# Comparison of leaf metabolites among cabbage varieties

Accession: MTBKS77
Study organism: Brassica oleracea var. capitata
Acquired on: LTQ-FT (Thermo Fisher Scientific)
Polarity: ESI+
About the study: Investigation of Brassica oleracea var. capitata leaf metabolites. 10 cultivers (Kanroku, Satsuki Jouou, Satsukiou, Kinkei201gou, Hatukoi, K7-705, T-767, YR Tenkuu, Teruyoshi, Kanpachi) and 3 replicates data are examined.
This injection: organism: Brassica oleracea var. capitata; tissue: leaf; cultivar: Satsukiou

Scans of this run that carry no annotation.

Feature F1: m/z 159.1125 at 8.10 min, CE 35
    88.099; 2
    97.034; 6
    114.127; 5
    116.097; 3
    118.123; 2
    127.141; 2
    131.141; 12
    141.022; 100
    142.021; 26
    149.868; 4

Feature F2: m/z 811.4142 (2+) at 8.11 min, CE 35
    666.195; 13
    666.904; 3
    680.188; 47
    681.019; 13
    722.634; 8
    727.685; 3
    728.488; 4
    736.792; 100
    737.553; 23
    788.260; 19
    788.961; 4
    789.629; 3
    793.499; 9
    801.854; 3
    995.566; 4
    1065.485; 4
    1066.496; 6
    1164.556; 12
    1165.602; 14
    1166.596; 5
    1221.515; 4
    1222.616; 8

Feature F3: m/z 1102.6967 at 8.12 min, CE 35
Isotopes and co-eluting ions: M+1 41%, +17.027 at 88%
    339.288; 6
    391.280; 5
    485.272; 20
    486.271; 16
    504.342; 3
    514.396; 4
    607.294; 7
    632.332; 4
    647.264; 22
    648.422; 12
    665.289; 100
    666.260; 41
    746.345; 4
    891.415; 7
    892.343; 10
    970.489; 4
    971.531; 5
    1043.438; 18
    1044.510; 15
    1074.577; 3
    1083.605; 23
    1084.551; 23

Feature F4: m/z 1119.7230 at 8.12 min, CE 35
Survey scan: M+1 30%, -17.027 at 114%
    1069.432; 100

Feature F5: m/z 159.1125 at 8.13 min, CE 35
    71.964; 4
    76.968; 4
    115.108; 4
    117.072; 9
    117.985; 3
    131.121; 14
    136.182; 2
    141.059; 100
    142.122; 27
    149.945; 7

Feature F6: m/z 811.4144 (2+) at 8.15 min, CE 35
    308.249; 3
    665.811; 7
    666.498; 7
    680.105; 46
    681.023; 7
    722.690; 11
    728.076; 4
    736.643; 100
    737.435; 10
    788.129; 18
    789.083; 5
    793.586; 5
    801.723; 4
    994.419; 4
    995.469; 3
    1065.534; 8
    1066.545; 4
    1164.607; 15
    1165.621; 11
    1166.645; 5
    1221.549; 5
    1222.560; 5

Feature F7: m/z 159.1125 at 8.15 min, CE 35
    72.050; 4
    97.040; 6
    114.129; 5
    115.065; 6
    117.075; 8
    118.029; 4
    131.037; 11
    141.034; 100
    142.158; 21
    150.128; 8

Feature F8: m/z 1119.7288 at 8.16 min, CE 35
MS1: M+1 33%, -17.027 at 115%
    499.479; 45
    982.952; 55
    1033.521; 100

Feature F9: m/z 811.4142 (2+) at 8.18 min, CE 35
    666.032; 11
    679.792; 24
    680.538; 30
    722.658; 12
    723.482; 3
    727.791; 3
    736.597; 100
    737.420; 18
    788.122; 19
    789.084; 4
    793.183; 5
    794.046; 4
    801.736; 5
    994.460; 4
    995.486; 3
    1065.509; 6
    1066.496; 4
    1164.535; 12
    1165.577; 12
    1166.618; 4
    1221.541; 6
    1222.604; 6

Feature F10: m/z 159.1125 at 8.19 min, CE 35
    99.090; 3
    103.010; 3
    115.091; 4
    127.102; 2
    131.053; 7
    141.081; 100
    142.166; 23
    149.940; 5

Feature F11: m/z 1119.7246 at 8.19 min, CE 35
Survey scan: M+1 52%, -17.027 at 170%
    602.088; 100

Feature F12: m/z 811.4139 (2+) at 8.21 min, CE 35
    308.259; 2
    666.051; 10
    680.077; 49
    680.931; 11
    722.688; 12
    723.533; 2
    727.913; 5
    736.616; 100
    737.480; 21
    787.826; 6
    788.574; 15
    793.440; 4
    794.057; 6
    801.811; 5
    994.470; 3
    1065.543; 7
    1066.487; 4
    1164.512; 14
    1165.594; 11
    1166.568; 3
    1221.651; 6
    1222.636; 4

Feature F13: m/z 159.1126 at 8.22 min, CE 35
    97.034; 5
    99.048; 4
    113.103; 3
    115.121; 3
    116.145; 2
    117.139; 8
    118.101; 4
    131.144; 10
    141.078; 100
    142.112; 25
    150.014; 2

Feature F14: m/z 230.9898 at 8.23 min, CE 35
    121.071; 5
    127.155; 5
    131.041; 14
    135.865; 9
    139.967; 3
    141.033; 3
    147.108; 5
    157.033; 7
    159.082; 48
    169.007; 40
    173.115; 4
    175.104; 9
    185.004; 52
    186.942; 27
    189.048; 4
    190.186; 8
    199.111; 28
    202.951; 83
    212.251; 46
    213.047; 100
    214.213; 83

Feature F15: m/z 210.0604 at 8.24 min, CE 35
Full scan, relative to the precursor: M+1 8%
    175.054; 6
    192.935; 100

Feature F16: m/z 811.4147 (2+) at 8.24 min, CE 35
    308.267; 3
    666.141; 14
    680.139; 50
    680.955; 10
    722.326; 5
    723.014; 9
    727.726; 4
    728.537; 3
    736.628; 100
    737.435; 23
    788.216; 17
    789.042; 4
    793.210; 6
    794.016; 7
    801.738; 3
    1065.463; 8
    1066.454; 6
    1164.499; 13
    1165.521; 14
    1166.495; 4
    1221.615; 5
    1222.559; 5

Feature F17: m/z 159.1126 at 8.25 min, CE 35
    81.047; 3
    97.058; 3
    116.061; 2
    117.155; 8
    118.102; 7
    131.046; 10
    141.060; 100
    142.118; 20

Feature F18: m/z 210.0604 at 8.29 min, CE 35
    174.978; 6
    192.938; 100

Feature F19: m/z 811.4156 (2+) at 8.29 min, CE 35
    308.249; 3
    439.233; 2
    666.104; 12
    666.982; 2
    680.069; 49
    680.940; 8
    722.678; 12
    727.804; 4
    736.589; 100
    737.467; 12
    788.124; 20
    793.261; 6
    793.981; 4
    801.707; 5
    994.425; 4
    1065.529; 7
    1066.503; 4
    1164.610; 17
    1165.551; 12
    1166.504; 3
    1221.598; 7
    1222.621; 5

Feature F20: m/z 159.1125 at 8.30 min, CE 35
    72.088; 6
    97.020; 5
    107.127; 2
    113.062; 3
    114.110; 6
    115.114; 6
    118.147; 4
    131.035; 11
    141.045; 100
    142.139; 30

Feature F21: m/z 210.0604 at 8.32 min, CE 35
    175.032; 6
    192.925; 100

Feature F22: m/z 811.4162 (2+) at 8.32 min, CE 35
    308.173; 2
    665.844; 6
    666.605; 8
    680.151; 52
    680.959; 11
    722.897; 11
    728.081; 4
    736.691; 100
    737.535; 20
    788.236; 18
    789.023; 7
    793.241; 5
    794.052; 8
    994.448; 4
    995.470; 3
    1065.570; 6
    1066.593; 5
    1164.528; 13
    1165.605; 14
    1166.615; 5
    1221.544; 5
    1222.757; 6

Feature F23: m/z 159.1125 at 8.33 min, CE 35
    97.022; 5
    115.113; 3
    117.132; 7
    118.103; 3
    141.018; 100
    142.134; 29
    150.059; 4

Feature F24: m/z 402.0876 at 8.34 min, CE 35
    145.862; 13
    188.934; 78
    205.068; 70
    212.222; 27
    224.079; 26
    228.220; 31
    241.270; 100
    339.776; 32
    354.255; 23
    383.410; 24
    384.174; 95
    386.144; 55
    388.047; 23

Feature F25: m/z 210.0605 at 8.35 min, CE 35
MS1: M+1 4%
    175.001; 6
    192.994; 100

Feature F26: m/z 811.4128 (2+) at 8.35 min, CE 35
    308.357; 3
    666.132; 11
    680.099; 46
    680.994; 10
    722.737; 11
    723.480; 3
    727.697; 4
    736.688; 100
    737.496; 18
    788.139; 15
    789.023; 7
    793.200; 4
    793.889; 4
    802.203; 5
    995.415; 3
    1065.523; 6
    1066.548; 5
    1164.489; 14
    1165.596; 15
    1166.694; 4
    1221.460; 5
    1222.504; 7

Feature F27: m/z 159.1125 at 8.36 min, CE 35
    97.011; 4
    113.148; 3
    114.145; 2
    115.139; 5
    117.157; 7
    118.078; 4
    131.080; 11
    141.035; 100
    142.107; 22

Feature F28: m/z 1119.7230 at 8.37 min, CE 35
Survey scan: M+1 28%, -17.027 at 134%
    648.239; 58
    962.591; 100

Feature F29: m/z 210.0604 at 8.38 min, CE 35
    174.978; 5
    193.008; 100

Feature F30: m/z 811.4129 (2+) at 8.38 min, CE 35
    666.126; 12
    666.883; 3
    679.811; 26
    680.499; 32
    681.513; 3
    722.688; 15
    723.501; 3
    728.204; 4
    736.649; 100
    737.469; 22
    788.118; 17
    788.946; 5
    793.583; 9
    801.693; 5
    994.538; 4
    1065.524; 7
    1066.474; 6
    1164.555; 16
    1165.637; 12
    1166.728; 3
    1221.625; 6
    1222.597; 5

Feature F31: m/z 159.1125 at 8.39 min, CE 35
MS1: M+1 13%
    97.114; 6
    103.045; 2
    115.132; 3
    117.150; 11
    118.107; 4
    127.057; 2
    131.130; 8
    141.074; 100
    142.115; 18
    150.035; 5

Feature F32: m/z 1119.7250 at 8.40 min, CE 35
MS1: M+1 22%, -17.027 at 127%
    654.817; 100
    866.650; 32

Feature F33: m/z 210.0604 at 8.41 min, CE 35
    175.004; 7
    193.005; 100

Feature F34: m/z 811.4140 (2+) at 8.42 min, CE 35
    666.152; 11
    667.009; 4
    680.197; 46
    680.869; 9
    722.362; 3
    723.038; 11
    727.764; 4
    736.624; 100
    737.496; 28
    788.200; 17
    788.991; 5
    793.089; 5
    794.005; 6
    801.689; 4
    994.421; 4
    1065.518; 5
    1066.564; 5
    1164.507; 11
    1165.516; 16
    1166.619; 4
    1221.656; 5
    1222.557; 5

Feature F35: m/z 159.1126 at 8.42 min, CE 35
    96.995; 4
    107.130; 2
    113.133; 2
    115.142; 5
    117.118; 8
    118.148; 4
    131.139; 10
    141.052; 100
    142.123; 25

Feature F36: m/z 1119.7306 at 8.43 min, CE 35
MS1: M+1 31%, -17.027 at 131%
    389.937; 100

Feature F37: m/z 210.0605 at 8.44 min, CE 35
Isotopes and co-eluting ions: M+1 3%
    175.063; 6
    192.909; 100

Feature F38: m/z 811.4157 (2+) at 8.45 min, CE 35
    308.200; 3
    666.155; 13
    680.076; 54
    680.991; 10
    722.709; 12
    723.391; 3
    736.610; 100
    737.408; 17
    738.104; 3
    787.854; 11
    788.567; 17
    793.185; 5
    794.053; 5
    802.094; 5
    994.370; 4
    1065.493; 9
    1066.551; 4
    1164.567; 15
    1165.585; 12
    1166.615; 3
    1221.571; 6
    1222.613; 5

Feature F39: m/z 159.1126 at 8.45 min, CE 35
    77.095; 4
    97.023; 8
    113.091; 3
    114.115; 5
    115.067; 3
    117.139; 9
    118.078; 4
    131.095; 6
    138.027; 2
    141.077; 100
    142.172; 25

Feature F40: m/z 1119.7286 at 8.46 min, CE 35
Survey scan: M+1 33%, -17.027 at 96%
    834.516; 100

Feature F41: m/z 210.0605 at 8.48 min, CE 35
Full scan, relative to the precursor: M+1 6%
    175.070; 6
    192.885; 100

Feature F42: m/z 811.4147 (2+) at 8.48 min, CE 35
    308.261; 2
    666.165; 12
    666.941; 3
    679.863; 23
    680.481; 35
    722.847; 12
    727.841; 5
    736.645; 100
    737.479; 23
    788.200; 18
    789.044; 6
    793.716; 7
    801.983; 4
    994.500; 4
    995.464; 3
    1065.521; 7
    1066.562; 5
    1164.579; 16
    1165.615; 14
    1166.597; 4
    1221.718; 7
    1222.682; 6

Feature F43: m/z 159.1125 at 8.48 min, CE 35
    77.098; 3
    97.122; 7
    103.107; 2
    107.131; 3
    115.126; 4
    117.145; 12
    118.045; 5
    127.022; 2
    131.137; 10
    141.076; 100
    142.180; 23
    150.084; 9

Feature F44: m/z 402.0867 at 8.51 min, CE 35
    134.101; 10
    240.147; 18
    286.972; 40
    303.995; 21
    342.274; 49
    374.827; 32
    384.034; 100
    386.108; 50
    386.970; 25

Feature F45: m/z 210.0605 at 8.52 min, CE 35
    175.038; 6
    192.917; 100

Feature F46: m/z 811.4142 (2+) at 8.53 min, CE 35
    666.198; 17
    666.950; 4
    679.812; 14
    680.469; 42
    722.806; 13
    727.803; 3
    728.484; 4
    736.704; 100
    737.572; 33
    787.847; 4
    788.460; 16
    789.133; 6
    793.693; 7
    794.397; 3
    802.216; 5
    1065.417; 4
    1066.527; 8
    1164.590; 13
    1165.571; 15
    1166.673; 7
    1221.606; 4
    1222.613; 6

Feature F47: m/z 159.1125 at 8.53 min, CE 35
    96.999; 5
    103.140; 4
    107.092; 3
    116.122; 2
    118.106; 5
    130.992; 16
    137.912; 4
    141.171; 100
    142.094; 26

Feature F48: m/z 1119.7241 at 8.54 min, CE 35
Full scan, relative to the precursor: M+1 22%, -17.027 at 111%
    1077.957; 100

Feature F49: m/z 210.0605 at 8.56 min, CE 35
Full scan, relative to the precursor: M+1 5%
    174.991; 5
    192.921; 100

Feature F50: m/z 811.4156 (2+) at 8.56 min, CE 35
    308.357; 3
    665.778; 5
    666.483; 9
    680.142; 44
    681.027; 11
    722.749; 10
    723.503; 3
    728.099; 5
    736.718; 100
    737.539; 18
    788.482; 22
    793.662; 11
    801.825; 3
    995.402; 2
    1065.523; 5
    1066.600; 5
    1164.568; 13
    1165.644; 14
    1166.733; 4
    1221.676; 4
    1222.673; 4
    1223.661; 2

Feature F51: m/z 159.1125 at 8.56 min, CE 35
    72.072; 6
    84.944; 2
    97.093; 6
    103.050; 4
    115.072; 4
    118.160; 5
    127.104; 3
    131.080; 8
    141.100; 100
    150.082; 7

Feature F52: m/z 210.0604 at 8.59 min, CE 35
    174.942; 5
    192.957; 100

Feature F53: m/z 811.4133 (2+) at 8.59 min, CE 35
    666.114; 11
    666.926; 3
    680.077; 47
    680.951; 8
    722.661; 14
    723.494; 3
    736.565; 100
    737.489; 18
    788.143; 17
    788.893; 4
    793.234; 6
    794.066; 5
    801.817; 6
    994.501; 4
    995.520; 3
    1065.449; 8
    1066.551; 4
    1164.582; 15
    1165.571; 10
    1166.517; 3
    1221.611; 6
    1222.581; 5

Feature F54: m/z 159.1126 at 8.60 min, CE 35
    97.005; 5
    117.096; 11
    131.028; 6
    141.099; 100
    142.048; 37
    146.958; 5

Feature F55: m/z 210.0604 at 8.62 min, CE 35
    174.969; 7
    192.922; 100

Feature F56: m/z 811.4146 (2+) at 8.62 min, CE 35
    658.090; 3
    665.791; 4
    666.422; 10
    680.187; 52
    680.995; 14
    722.770; 11
    723.580; 4
    728.002; 6
    736.283; 19
    737.066; 100
    787.982; 5
    788.594; 19
    793.596; 10
    794.411; 3
    994.421; 4
    995.305; 3
    1065.489; 7
    1066.476; 4
    1164.554; 10
    1165.535; 17
    1166.605; 5
    1222.526; 8

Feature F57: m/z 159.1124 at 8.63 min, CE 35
    72.101; 4
    97.024; 7
    102.112; 2
    103.115; 5
    107.117; 3
    113.067; 2
    114.067; 4
    115.052; 4
    118.143; 5
    129.169; 2
    131.143; 15
    141.093; 100
    142.156; 31
    150.101; 5

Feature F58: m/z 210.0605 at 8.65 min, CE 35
    175.024; 5
    192.946; 100

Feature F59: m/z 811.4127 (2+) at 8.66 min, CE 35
    308.208; 3
    666.032; 12
    679.812; 27
    680.539; 33
    722.632; 14
    723.658; 3
    727.690; 4
    736.591; 100
    737.462; 18
    788.135; 21
    789.139; 5
    792.947; 4
    793.662; 6
    801.778; 6
    994.429; 4
    1065.491; 7
    1066.431; 6
    1164.545; 15
    1165.557; 12
    1166.575; 4
    1221.581; 6
    1222.548; 4

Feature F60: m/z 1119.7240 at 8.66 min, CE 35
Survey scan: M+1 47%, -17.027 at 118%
    988.982; 100
